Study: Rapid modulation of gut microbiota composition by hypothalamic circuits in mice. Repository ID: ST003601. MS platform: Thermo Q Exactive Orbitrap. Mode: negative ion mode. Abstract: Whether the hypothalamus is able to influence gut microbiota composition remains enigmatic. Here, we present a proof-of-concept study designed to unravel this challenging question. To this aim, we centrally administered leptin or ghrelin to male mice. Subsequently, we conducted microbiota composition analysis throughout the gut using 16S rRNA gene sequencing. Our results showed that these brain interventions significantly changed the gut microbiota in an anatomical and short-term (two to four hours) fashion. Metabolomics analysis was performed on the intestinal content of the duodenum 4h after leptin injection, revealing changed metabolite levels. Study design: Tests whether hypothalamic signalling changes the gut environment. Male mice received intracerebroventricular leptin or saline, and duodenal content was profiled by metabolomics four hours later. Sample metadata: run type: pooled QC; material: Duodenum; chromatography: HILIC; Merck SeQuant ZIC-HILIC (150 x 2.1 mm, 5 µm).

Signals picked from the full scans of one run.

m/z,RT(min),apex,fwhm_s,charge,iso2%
228.9827,16.09,8.3e4,74,-,-
182.9776,16.09,5.4e4,32,-,-
62.9854,16.09,3.9e4,51,-,-
127.0414,16.09,3.4e4,26,-,-
88.0411,16.09,3.0e4,26,-,-
514.2838,16.09,2.8e4,16,-,-
182.9829,16.14,1.5e5,42,-,-
290.0370,16.14,7.6e4,22,-,-
284.0025,16.14,5.1e4,13,-,-
238.0239,16.14,4.6e4,13,-,-
183.0051,16.14,4.2e4,67,-,-
438.2109,16.14,2.5e4,22,-,-
226.0695,16.19,6.9e5,13,-,-
318.1430,16.19,5.8e5,13,-,-
222.0500,16.19,4.8e5,22,-,-
331.1137,16.19,4.7e5,13,-,-
239.0401,16.19,4.1e5,19,-,-
190.0397,16.19,2.5e5,13,-,-
340.1250,16.19,2.4e5,13,-,-
155.0604,16.19,2.1e5,13,-,-
268.0546,16.19,1.8e5,13,-,-
162.0711,16.19,1.7e5,16,-,-
212.0215,16.19,1.4e5,19,-,-
231.0617,16.19,1.2e5,38,-,-
253.9869,16.19,1.1e5,16,-,-
248.0511,16.19,1.0e5,16,-,-
252.0392,16.19,9.5e4,13,-,-
282.0051,16.19,9.5e4,13,-,-
274.0115,16.19,7.7e4,13,-,-
192.0366,16.19,7.5e4,13,-,-
294.9907,16.19,5.9e4,16,-,-
162.0778,16.19,5.7e4,22,-,-
214.0183,16.19,4.7e4,16,-,-
221.0326,16.19,3.4e4,13,-,-
91.0322,16.19,2.8e4,22,-,-
218.0556,16.19,2.8e4,13,-,-
454.2895,16.19,2.7e4,71,-,-
328.0276,16.25,4.9e4,22,-,-
91.9911,16.25,4.1e4,32,-,-
181.9482,16.25,3.9e4,55,-,-
145.0882,16.25,3.5e4,35,-,-
136.0527,16.30,5.4e4,97,-,-
144.0464,16.30,2.8e4,16,-,-
196.0551,16.30,2.7e4,19,-,-
182.9809,16.41,1.1e5,129,-,-
103.0048,16.41,6.5e4,119,-,-
74.0249,16.41,3.3e4,45,-,-
173.0830,16.41,2.1e4,35,-,-
219.1103,16.51,7.0e5,13,-,-
131.0838,16.51,6.0e5,13,-,-
183.1134,16.51,4.6e5,16,-,-
241.0920,16.51,4.4e5,16,-,-
393.2215,16.51,3.1e5,10,-,-
345.2147,16.51,1.8e5,13,-,-
209.0815,16.51,1.1e5,16,-,-
257.0660,16.51,4.5e4,16,-,-
159.0786,16.51,3.8e4,45,-,-
144.9787,16.51,3.1e4,84,-,-
533.1047,16.57,2.7e5,19,1,-
236.1003,16.57,2.5e5,16,-,-
137.0255,16.57,1.1e5,174,-,-
309.0792,16.57,1.0e5,16,-,-
258.0817,16.57,9.9e4,19,-,-
276.1387,16.57,8.1e4,19,-,-
319.0352,16.57,7.3e4,13,-,-
183.0005,16.57,6.1e4,51,-,-
386.2415,16.57,5.6e4,26,-,-
271.0813,16.57,3.6e4,16,-,-
299.0964,16.57,3.5e4,13,-,-
272.1725,16.62,6.7e4,16,-,-
84.0097,16.62,4.4e4,215,-,-
121.0419,16.62,3.3e4,26,-,-
168.0789,16.67,9.8e4,13,-,-
180.9007,16.67,6.1e4,19,-,-
127.9406,16.67,3.6e4,26,-,-
255.1099,16.73,3.5e5,16,-,-
63.9926,16.73,6.4e4,39,-,-
140.0365,16.73,4.5e4,71,-,-
112.0417,16.73,4.3e4,16,-,-
160.8431,16.78,5.4e5,13,-,-
187.8618,16.78,5.0e5,13,-,-
162.8402,16.78,4.8e5,13,-,-
189.8588,16.78,3.0e5,13,-,-
164.8371,16.78,1.5e5,13,-,-
214.8806,16.78,1.4e5,13,-,-
288.0948,16.78,1.1e5,16,-,-
254.0153,16.78,6.1e4,90,-,-
315.2040,16.78,5.5e4,13,-,-
175.0031,16.78,3.7e4,29,-,-
127.0527,16.78,2.4e4,55,-,-
175.9696,16.78,2.3e4,23,-,-
91.0273,16.83,3.6e5,39,-,-
573.2104,16.83,5.1e4,22,-,-
159.9804,16.83,4.3e4,42,-,-
296.1361,16.83,3.4e4,13,-,-
568.3098,16.89,1.1e5,19,-,-
283.1045,16.89,7.2e4,16,-,-
143.0725,16.89,3.2e4,113,-,-
145.0994,16.94,2.8e5,10,-,-
273.0199,16.94,2.6e5,22,-,-
